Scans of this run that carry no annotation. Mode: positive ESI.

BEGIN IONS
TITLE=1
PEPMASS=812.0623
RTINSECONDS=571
87.0462 100
203.1288 54
175.1331 28
261.1736 25
359.1968 25
204.1330 24
200.1199 24
229.1487 23
791.5385 23
262.1699 20
792.0321 19
234.1781 19
233.1752 18
765.5114 18
341.1917 17
417.2460 16
707.4410 16
157.1070 15
475.2883 14
145.0855 14
86.8798 14
806.6583 14
316.2063 13
107.9712 13
137.1099 13
319.2122 12
235.1731 12
258.1711 12
END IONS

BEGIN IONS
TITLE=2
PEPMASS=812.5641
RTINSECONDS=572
87.0458 100
203.1291 83
261.1724 50
117.0918 29
792.0441 26
475.2863 26
233.1786 25
200.1207 23
115.0740 23
157.1269 21
359.2104 21
319.2144 20
255.1534 20
371.2462 18
417.2438 18
650.4232 18
515.3146 18
204.1323 17
457.2727 16
159.1416 16
533.3369 16
791.5425 16
234.1836 15
649.4136 15
707.4713 14
509.8284 13
101.0624 13
727.9743 13
END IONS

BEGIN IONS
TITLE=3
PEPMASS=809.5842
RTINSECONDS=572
87.0470 100
117.0914 55
203.1301 41
475.2874 36
200.1229 31
145.0884 26
791.5259 25
157.1262 24
258.1623 20
203.2341 17
337.2317 16
341.1960 16
175.1332 16
233.1760 16
649.4147 16
415.0985 15
487.3206 15
515.3386 15
531.3081 15
591.3782 15
88.0530 15
137.1054 15
138.9106 15
727.4723 14
808.0562 14
229.1415 14
255.2094 14
417.2462 13
END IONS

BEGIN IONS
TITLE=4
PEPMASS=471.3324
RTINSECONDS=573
471.3335 100
138.0661 13
138.9129 12
213.0099 12
469.3433 12
176.0721 11
303.1517 11
107.9713 11
469.0505 10
169.0427 10
284.8163 10
469.3897 10
161.1345 10
306.8283 9
180.9939 9
223.0719 9
353.1830 9
216.0439 9
166.0988 8
303.1206 8
318.0014 8
426.2907 8
185.1170 8
288.1507 8
268.8229 7
347.1196 7
428.3002 7
291.8067 7
END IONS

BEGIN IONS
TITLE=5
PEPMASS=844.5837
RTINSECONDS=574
844.5839 100
117.0949 28
331.2127 23
186.1286 19
315.2036 19
175.1375 17
157.1071 17
389.2513 16
478.4138 15
344.7682 14
145.0883 14
816.0364 14
87.0468 13
786.5563 13
289.2012 13
447.3232 13
177.1395 12
233.1777 12
840.3210 12
282.0887 12
505.3546 12
737.5052 12
216.9829 12
206.1465 11
553.3482 11
259.0058 11
463.8856 11
115.0724 11
END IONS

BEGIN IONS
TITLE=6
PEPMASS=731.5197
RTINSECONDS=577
195.0040 100
157.1258 96
87.0479 83
161.0773 53
728.4937 50
648.3630 48
177.1261 47
509.8192 43
99.0816 41
527.3562 41
710.9893 41
162.8939 40
416.8376 39
335.1357 38
132.9934 38
163.1909 37
284.8084 37
469.3173 37
680.4634 37
158.9625 36
160.1402 36
258.8233 36
429.3168 36
548.0901 36
581.2530 36
273.2081 35
475.2055 35
728.9917 35
END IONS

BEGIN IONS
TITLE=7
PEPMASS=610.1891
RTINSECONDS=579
355.0727 100
299.0622 76
239.0958 56
285.0106 48
356.0747 40
221.0860 36
357.0699 32
167.0566 26
286.0120 23
149.0480 23
419.9956 22
301.0584 20
300.0654 19
225.0406 15
418.9976 14
415.0403 13
400.9879 12
344.9790 12
287.0078 12
373.0823 11
281.0521 11
222.0861 10
421.0016 8
345.9769 8
416.0376 8
207.0377 7
359.0465 7
241.0916 7
END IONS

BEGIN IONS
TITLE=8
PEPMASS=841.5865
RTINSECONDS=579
203.1285 100
87.0461 94
200.1272 62
261.1677 54
175.1315 51
145.0868 40
115.0786 39
204.1333 37
765.4979 34
215.1476 33
821.0511 31
176.1405 28
177.1154 28
649.4212 27
101.1003 26
457.7698 26
407.3006 25
534.3362 25
88.0548 25
823.5399 24
374.9294 24
599.7637 24
117.0942 23
518.0571 23
822.1060 23
133.0873 23
258.1581 23
157.1253 22
END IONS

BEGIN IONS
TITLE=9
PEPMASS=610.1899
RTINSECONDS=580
355.0717 100
239.0964 74
285.0112 73
299.0647 53
356.0722 35
149.0469 26
357.0696 26
300.0657 25
418.9952 23
167.0574 22
415.0405 19
221.0855 18
286.0120 15
281.0523 14
344.9784 14
267.0004 13
400.9866 12
359.0360 11
240.0957 9
147.0664 8
287.0065 8
419.9994 8
225.0446 8
268.9803 8
241.0941 8
345.9763 8
282.0472 7
489.0602 7
END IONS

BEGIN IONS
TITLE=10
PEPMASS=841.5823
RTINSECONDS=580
87.0463 100
203.1296 71
88.0474 53
117.0939 51
233.1768 51
261.1714 49
821.0664 44
341.1977 41
145.0860 40
234.1796 40
115.0751 37
417.2504 35
824.5505 34
359.2096 33
175.1348 31
204.1299 31
200.1173 31
820.5568 30
259.1752 28
256.1611 27
806.5347 27
197.1206 26
727.0554 26
254.1053 24
319.2118 24
467.7596 24
330.9854 23
765.4935 23
END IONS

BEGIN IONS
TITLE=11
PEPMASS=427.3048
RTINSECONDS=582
427.3044 100
208.8955 17
151.1508 15
425.2851 15
293.7454 14
311.3050 14
362.1038 13
182.8949 13
309.9701 13
179.0680 12
359.1140 12
286.8124 12
335.2849 12
149.0951 11
383.2472 11
371.1688 11
170.9866 11
223.1103 11
250.1848 11
274.1157 11
214.0556 10
425.1790 10
117.9345 10
173.0751 10
191.0436 9
281.1210 9
176.0701 9
258.8777 8
END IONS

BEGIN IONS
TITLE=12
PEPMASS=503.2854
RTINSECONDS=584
503.2861 100
457.2794 30
176.0662 17
198.8637 13
123.0975 12
107.9700 11
140.0703 11
82.9454 11
200.0300 10
399.2376 10
456.8684 10
107.0765 9
459.3138 9
257.0097 9
486.4515 9
241.1151 9
277.1850 8
183.0911 8
244.8242 8
244.8584 8
328.2530 8
359.6602 8
404.1545 8
284.1018 8
313.0117 8
458.2769 8
501.3857 8
153.0458 7
END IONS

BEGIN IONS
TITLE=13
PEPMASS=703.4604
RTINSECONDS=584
703.4625 100
117.0897 12
701.5684 8
120.0857 8
119.0861 7
342.7661 7
129.0622 6
399.3173 6
665.1484 6
107.9689 6
699.9795 6
395.9874 6
451.2640 6
473.2743 6
517.1522 6
198.9192 5
284.8226 5
289.1737 5
230.9697 5
368.9560 5
519.2520 5
335.2482 5
357.1424 5
619.4001 5
694.3422 5
299.9822 5
338.0677 5
457.3443 5
END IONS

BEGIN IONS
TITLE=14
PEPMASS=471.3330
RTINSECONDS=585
471.3315 100
107.9649 20
412.3604 13
426.3599 12
163.1349 12
153.0507 10
158.9698 10
218.8783 10
265.8355 10
193.0545 10
271.2431 10
107.0703 10
298.9949 10
189.1386 9
144.9276 9
302.2693 9
183.2283 9
427.2634 9
176.0664 8
326.7778 8
354.0348 8
469.4546 8
346.7821 8
426.1383 8
284.8192 8
294.9559 8
341.3947 8
385.1952 8
END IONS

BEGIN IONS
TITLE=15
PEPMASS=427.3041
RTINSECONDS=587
427.3043 100
208.8981 12
237.0760 11
417.7509 10
184.8935 9
308.9730 9
165.0907 9
198.8704 9
372.1858 9
262.8716 9
425.1703 9
270.8700 9
135.0853 8
268.8192 8
242.8498 8
300.7987 8
307.1378 8
350.8773 8
357.1536 8
275.2751 8
162.0069 7
311.3011 7
218.9194 7
235.0571 7
382.2395 7
425.3998 7
425.3675 7
297.9679 7
END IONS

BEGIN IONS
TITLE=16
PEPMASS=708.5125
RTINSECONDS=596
551.3301 100
607.3903 82
495.2658 71
663.4547 58
552.3335 40
496.2690 30
608.3952 29
664.4614 22
439.2029 21
609.3992 12
440.2004 9
665.4666 8
158.9634 7
553.3373 6
370.7973 6
184.8969 5
607.4785 5
497.2727 5
708.5059 4
226.9472 4
552.4024 4
705.8099 4
256.8270 4
363.1733 4
438.7447 4
216.9251 4
323.3000 4
412.0722 4
END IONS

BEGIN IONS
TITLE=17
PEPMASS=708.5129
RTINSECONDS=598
551.3283 100
607.3910 92
663.4546 78
495.2662 73
608.3986 38
664.4578 36
552.3339 36
496.2694 21
439.2054 18
226.9496 13
609.3943 10
497.2735 10
665.4600 9
553.3378 8
200.9509 6
440.2096 6
495.3245 5
216.9223 4
158.9636 4
327.0816 4
610.4029 4
90.9794 4
705.4266 3
242.8398 3
441.2021 3
706.8669 3
607.4603 3
474.0678 3
END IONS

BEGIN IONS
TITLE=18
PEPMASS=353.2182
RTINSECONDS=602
230.1395 100
148.0871 53
107.0633 11
124.0881 9
149.0894 8
189.1166 7
208.8851 7
246.1148 7
271.1676 7
220.9416 6
83.0697 6
288.8741 6
180.8238 6
88.9555 6
188.9212 6
242.9627 6
218.8834 6
213.1095 6
150.8832 6
227.8906 5
240.8859 5
149.8569 5
312.8053 5
172.0848 5
186.8368 5
135.9694 5
304.7987 5
131.0644 5
END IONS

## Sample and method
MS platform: maxis
Preparation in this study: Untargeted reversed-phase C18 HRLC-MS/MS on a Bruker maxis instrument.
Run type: medium control
Medium: RPMI
Data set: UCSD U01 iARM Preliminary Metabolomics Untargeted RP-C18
